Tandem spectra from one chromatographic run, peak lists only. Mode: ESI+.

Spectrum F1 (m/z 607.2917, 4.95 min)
[84.9968,8]
[156.1158,10]
[185.0607,11]
[312.1693,23]
[447.2130,14]
[460.2221,19]
[461.2269,17]
[505.2202,8]
[519.2365,12]
[533.2526,188]
[534.2562,82]
[535.2679,119]
[536.2708,40]
[578.2504,9]
[579.2946,8]
[607.2910,999]

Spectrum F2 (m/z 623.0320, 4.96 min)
[210.1306,38]
[269.9231,36]
[289.9316,56]
[290.9143,37]
[331.9442,97]
[351.9526,65]
[393.9637,192]
[413.9709,107]
[415.9663,106]
[455.9819,150]
[457.9792,45]
[475.9902,181]
[477.9859,332]
[540.0035,823]
[541.0067,78]
[558.0150,264]
[623.0316,999]

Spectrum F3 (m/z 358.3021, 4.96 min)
[105.0411,999]
[106.0446,88]
[122.0698,171]
[358.3013,169]

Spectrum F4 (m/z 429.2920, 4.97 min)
[137.0689,11]
[150.0427,5]
[163.0872,7]
[166.1117,6]
[177.1045,15]
[193.1009,15]
[221.1339,68]
[222.1383,10]
[231.1194,17]
[257.1730,64]
[258.1784,13]
[273.1692,24]
[302.2100,130]
[303.2140,32]
[334.2017,7]
[383.2474,11]
[429.2915,999]

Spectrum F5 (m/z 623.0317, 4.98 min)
[289.9309,46]
[331.9436,79]
[351.9519,63]
[353.9468,40]
[393.9637,176]
[413.9706,112]
[415.9658,105]
[455.9824,128]
[457.9785,54]
[475.9894,158]
[477.9858,289]
[540.0039,818]
[541.0062,93]
[558.0159,267]
[623.0312,999]

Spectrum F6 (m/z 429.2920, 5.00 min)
[137.0686,11]
[163.0891,6]
[166.1124,6]
[177.1041,14]
[193.1011,13]
[221.1346,64]
[222.1379,9]
[231.1194,14]
[257.1731,60]
[258.1772,14]
[273.1692,19]
[302.2101,127]
[303.2131,34]
[334.2020,7]
[383.2484,11]
[429.2912,999]

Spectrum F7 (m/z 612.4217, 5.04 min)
[84.9971,252]
[100.0829,285]
[103.0094,50]
[156.1160,224]
[157.0635,281]
[185.0610,431]
[186.0642,54]
[210.1312,68]
[284.1729,114]
[312.1693,999]
[313.1728,222]
[535.2589,77]
[609.2969,151]
[610.2975,41]

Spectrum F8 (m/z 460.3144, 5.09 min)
[102.0623,67]
[144.0783,56]
[162.0904,129]
[364.3125,416]
[365.3149,105]
[392.3081,139]
[393.3108,49]
[400.2903,999]
[401.2941,284]
[402.2892,329]
[403.2908,53]
[405.2915,60]
[428.2863,408]
[429.2906,114]
[430.2840,114]
[460.3123,68]

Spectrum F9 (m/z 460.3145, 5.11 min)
[102.0617,66]
[144.0778,61]
[162.0903,151]
[364.3130,529]
[365.3156,141]
[392.3090,175]
[393.3109,52]
[400.2908,999]
[401.2945,301]
[402.2881,335]
[403.2927,56]
[405.2894,98]
[428.2864,381]
[429.2907,102]
[430.2827,140]
[460.3127,54]

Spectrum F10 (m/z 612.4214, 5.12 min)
[84.9969,316]
[100.0824,358]
[103.0096,53]
[156.1154,242]
[157.0632,331]
[158.0667,50]
[185.0605,423]
[186.0644,40]
[210.1309,102]
[284.1723,145]
[312.1689,999]
[313.1717,190]

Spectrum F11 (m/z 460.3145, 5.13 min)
[102.0621,67]
[144.0778,53]
[162.0901,147]
[364.3132,422]
[365.3157,107]
[392.3094,147]
[393.3105,43]
[400.2908,999]
[401.2942,304]
[402.2891,339]
[403.2913,60]
[405.2905,81]
[428.2865,371]
[429.2914,93]
[430.2837,147]
[460.3140,56]

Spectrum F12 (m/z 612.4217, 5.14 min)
[84.9973,311]
[100.0826,354]
[156.1153,263]
[157.0631,359]
[185.0613,433]
[186.0649,69]
[210.1308,111]
[284.1721,122]
[312.1695,999]
[313.1731,160]

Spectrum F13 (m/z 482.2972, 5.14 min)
[364.3127,292]
[365.3159,80]
[400.2906,999]
[401.2944,269]
[402.2880,336]
[403.2912,70]
[482.2959,64]

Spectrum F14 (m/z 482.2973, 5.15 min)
[364.3126,247]
[365.3166,82]
[400.2913,999]
[401.2937,278]
[402.2889,345]
[403.2919,72]
[482.2976,48]

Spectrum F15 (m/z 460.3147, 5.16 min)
[102.0627,59]
[144.0786,45]
[162.0916,152]
[364.3139,378]
[365.3161,65]
[392.3071,117]
[400.2908,999]
[401.2940,332]
[402.2894,404]
[403.2892,60]
[428.2865,359]
[429.2911,138]
[430.2845,151]
[460.3118,66]

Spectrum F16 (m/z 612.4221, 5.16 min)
[84.9971,317]
[100.0825,297]
[103.0101,51]
[156.1157,242]
[157.0635,313]
[185.0605,412]
[186.0635,53]
[210.1319,191]
[284.1733,110]
[312.1691,999]
[313.1733,191]

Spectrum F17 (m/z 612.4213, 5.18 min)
[84.9974,428]
[100.0829,416]
[101.0852,42]
[103.0095,63]
[156.1163,348]
[157.0627,367]
[158.0670,41]
[185.0608,474]
[210.1296,212]
[284.1735,137]
[312.1698,999]
[313.1732,176]

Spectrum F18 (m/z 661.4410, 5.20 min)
[100.0823,68]
[156.1158,999]
[157.1186,88]
[210.1314,692]
[211.1344,86]
[233.1067,273]
[247.1048,508]
[248.1086,59]
[266.0674,60]
[284.0782,52]
[301.2378,149]
[310.6616,45]
[360.6866,89]
[361.1893,70]
[366.1257,58]
[384.1377,51]
[511.2433,108]
[512.2457,42]
[593.2849,80]
[611.2979,55]

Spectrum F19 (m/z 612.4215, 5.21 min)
[84.9972,317]
[100.0827,305]
[146.0941,42]
[156.1157,268]
[157.0630,341]
[185.0610,534]
[186.0640,58]
[210.1302,219]
[284.1728,130]
[312.1693,999]
[313.1732,168]

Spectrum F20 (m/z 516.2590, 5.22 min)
[398.2752,519]
[399.2787,169]
[400.2733,171]
[434.2537,999]
[435.2558,250]
[436.2506,659]
[437.2544,95]
[438.2464,59]
[480.2806,78]
[516.2584,90]

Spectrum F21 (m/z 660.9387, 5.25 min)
[100.0814,73]
[156.1153,999]
[157.1194,89]
[210.1309,742]
[211.1348,124]
[233.1072,294]
[247.1049,503]
[266.0675,47]
[284.0794,67]
[301.2387,155]
[360.6878,161]
[361.1855,56]
[366.1238,45]
[384.1360,67]
[511.2410,116]
[512.2453,51]
[593.2858,84]
[611.2970,63]

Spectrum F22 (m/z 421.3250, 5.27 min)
[83.0545,217]
[93.0392,128]
[95.0558,43]
[105.0407,51]
[107.0562,106]
[109.0725,53]
[113.0324,143]
[114.1002,275]
[119.0593,51]
[121.0749,77]
[129.1017,146]
[135.0556,98]
[135.0926,54]
[145.0774,95]
[147.0937,62]
[157.0781,62]
[159.0947,77]
[161.1104,100]
[173.1103,41]
[185.1110,74]
[203.1266,55]
[215.1634,44]
[419.3063,999]
[421.3198,47]

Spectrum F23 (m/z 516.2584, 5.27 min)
[398.2755,544]
[399.2785,123]
[400.2722,133]
[434.2524,999]
[435.2551,194]
[436.2508,502]
[437.2555,86]
[438.2488,45]
[480.2798,60]
[516.2581,92]

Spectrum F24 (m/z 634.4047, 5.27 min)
[100.0812,25]
[124.9948,30]
[156.1166,102]
[182.1334,18]
[185.0644,21]
[209.1021,20]
[210.1312,319]
[211.1343,54]
[225.0575,432]
[226.0607,23]
[232.1141,63]
[250.1262,32]
[350.1518,18]
[352.1645,442]
[353.1725,39]
[419.2963,18]
[479.2698,266]
[480.2745,110]
[481.2755,25]
[632.3701,18]
[634.4036,999]

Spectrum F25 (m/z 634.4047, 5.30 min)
[156.1163,86]
[210.1302,307]
[211.1341,53]
[225.0568,461]
[226.0589,58]
[232.1141,49]
[233.1188,25]
[352.1634,519]
[353.1648,91]
[479.2667,258]
[480.2724,73]
[481.2746,26]
[634.4031,999]

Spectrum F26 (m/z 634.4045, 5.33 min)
[100.0825,39]
[156.1146,82]
[210.1304,250]
[211.1322,56]
[225.0568,555]
[226.0594,46]
[227.1301,23]
[232.1131,58]
[250.1258,42]
[312.1720,26]
[352.1632,561]
[353.1672,120]
[419.3137,26]
[479.2700,252]
[480.2694,87]
[634.4046,999]

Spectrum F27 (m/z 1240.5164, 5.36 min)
[156.1144,39]
[182.1353,65]
[210.1307,679]
[211.1335,126]
[312.1695,275]
[313.1732,51]
[323.1851,204]
[324.1910,35]
[383.2484,46]
[450.2943,54]
[489.2937,42]
[592.3912,122]
[593.3940,45]
[611.1236,85]
[616.3900,87]
[647.1041,47]
[648.1031,29]
[649.1044,49]
[676.4146,60]
[805.3958,70]
[806.4139,31]
[1204.5386,167]
[1205.5359,87]
[1206.5409,68]
[1207.5437,62]
[1240.5149,999]

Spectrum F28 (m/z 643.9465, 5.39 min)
[100.0825,92]
[156.1155,999]
[157.1191,128]
[210.1306,734]
[211.1350,107]
[216.1138,256]
[230.1118,495]
[250.0945,61]
[301.2363,133]
[332.1387,64]
[343.6944,172]
[344.1956,71]
[350.1506,60]
[477.2570,137]
[559.3025,86]
[577.3104,86]
[578.3167,44]

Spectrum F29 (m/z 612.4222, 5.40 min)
[84.9970,279]
[100.0831,341]
[103.0099,46]
[156.1160,243]
[157.0635,318]
[185.0609,505]
[186.0636,42]
[210.1311,116]
[284.1729,115]
[312.1695,999]
[313.1727,208]

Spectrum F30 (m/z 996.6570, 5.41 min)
[178.0999,92]
[210.1311,135]
[220.1507,117]
[250.1271,142]
[293.1836,51]
[333.2410,54]
[363.2166,91]
[377.2326,99]
[419.2816,877]
[420.2409,48]
[420.2846,198]
[421.2909,47]
[441.2576,94]
[476.3044,239]
[477.3059,61]
[479.2702,57]
[495.2667,57]
[506.2814,42]
[532.3697,999]
[533.3716,332]
[534.3771,59]
[541.3131,47]
[547.3716,45]
[548.3666,318]
[549.3668,87]
[562.3458,236]
[563.3486,64]
[576.3607,68]
[634.4063,46]
[650.3989,414]
[651.4014,167]
[652.4144,105]
[950.6511,257]
[951.6523,171]
[952.6552,55]
[996.6539,124]

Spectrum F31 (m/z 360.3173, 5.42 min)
[105.0413,999]
[106.0447,73]
[122.0703,147]
[256.2490,50]
[360.3171,277]

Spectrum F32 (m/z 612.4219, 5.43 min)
[84.9972,286]
[100.0829,317]
[103.0101,42]
[156.1156,258]
[157.0629,294]
[185.0614,462]
[186.0632,56]
[210.1320,67]
[284.1719,121]
[312.1689,999]
[313.1732,149]

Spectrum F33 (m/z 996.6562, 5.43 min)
[178.0998,96]
[210.1318,104]
[220.1503,131]
[250.1277,107]
[293.1843,58]
[333.2400,72]
[363.2178,85]
[377.2320,106]
[419.2820,688]
[420.2428,44]
[420.2846,166]
[441.2570,79]
[476.3047,281]
[477.3097,62]
[479.2695,57]
[495.2630,43]
[532.3699,999]
[533.3728,315]
[534.3723,60]
[541.3098,52]
[548.3660,289]
[549.3705,89]
[562.3453,198]
[563.3500,64]
[576.3606,85]
[634.4055,43]
[650.3996,426]
[651.4014,132]
[652.4131,131]
[668.4164,42]
[950.6512,262]
[951.6525,165]
[952.6570,44]
[996.6553,81]

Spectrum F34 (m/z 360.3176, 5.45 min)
[105.0412,999]
[106.0446,107]
[122.0704,171]
[256.2481,53]
[360.3170,261]

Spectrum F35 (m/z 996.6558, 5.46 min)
[178.1001,113]
[210.1313,93]
[220.1501,111]
[250.1267,130]
[293.1849,40]
[333.2400,69]
[352.1613,46]
[363.2161,98]
[377.2329,113]
[419.2821,822]
[420.2418,44]
[420.2849,190]
[441.2569,93]
[476.3053,274]
[477.3102,60]
[479.2702,70]
[495.2647,48]
[506.2798,48]
[532.3699,999]
[533.3736,334]
[534.3770,67]
[541.3097,58]
[548.3666,314]
[549.3674,103]
[562.3441,221]
[563.3474,53]
[576.3624,77]
[604.3929,40]
[634.4045,56]
[650.3983,423]
[651.4041,158]
[652.4114,113]
[950.6494,270]
[951.6545,158]
[952.6504,52]
[996.6577,100]

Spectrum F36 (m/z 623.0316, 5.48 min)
[269.9230,37]
[289.9308,64]
[331.9445,106]
[351.9520,78]
[353.9468,49]
[393.9633,217]
[395.9585,45]
[413.9706,126]
[415.9656,124]
[455.9824,176]
[457.9787,62]
[475.9891,206]
[477.9852,351]
[478.9840,42]
[540.0033,909]
[541.0066,103]
[558.0149,306]
[623.0314,999]

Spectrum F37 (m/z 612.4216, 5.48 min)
[84.9969,343]
[100.0826,271]
[103.0094,41]
[156.1160,246]
[157.0634,317]
[185.0611,443]
[186.0638,49]
[210.1296,48]
[284.1727,148]
[312.1694,999]
[313.1725,221]

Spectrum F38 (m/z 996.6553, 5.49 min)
[178.0994,75]
[210.0923,43]
[210.1313,91]
[220.1513,114]
[250.1268,99]
[333.2405,57]
[352.1664,41]
[363.2166,93]
[377.2341,95]
[419.2817,858]
[420.2862,192]
[441.2566,112]
[476.3054,265]
[477.3064,67]
[479.2690,62]
[495.2644,41]
[506.2830,48]
[532.3701,999]
[533.3728,303]
[534.3729,69]
[541.3126,92]
[548.3657,293]
[549.3676,95]
[562.3428,197]
[563.3464,69]
[576.3616,76]
[634.4042,49]
[650.3984,421]
[651.4017,160]
[652.4128,112]
[653.4191,43]
[950.6490,300]
[951.6534,198]
[952.6534,65]
[996.6546,136]

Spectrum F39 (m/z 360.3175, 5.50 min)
[105.0413,999]
[106.0446,77]
[122.0699,188]
[256.2507,69]
[360.3173,310]

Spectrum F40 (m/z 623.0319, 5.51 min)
[269.9233,42]
[289.9306,60]
[290.9159,38]
[329.9485,43]
[331.9435,101]
[351.9509,73]
[353.9464,45]
[393.9633,225]
[395.9576,40]
[413.9713,122]
[415.9660,122]
[455.9829,174]
[457.9792,54]
[475.9897,208]
[477.9854,327]
[478.9847,37]
[540.0040,908]
[541.0067,105]
[558.0150,302]
[623.0316,999]

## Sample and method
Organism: Moorena bouillonii
Acquired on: impact HD
Material: cyanobacterial biomass
Latitude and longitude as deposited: 5.90 N, 162.12 W
Setting: Palmyra Atoll
Extract: dichloromethane-methanol (2:1)
Shrimp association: shrimp
Dataset: Moorena bouillonii extracts
Tags: Cyanobacterium, Moorena bouillonii
Accession: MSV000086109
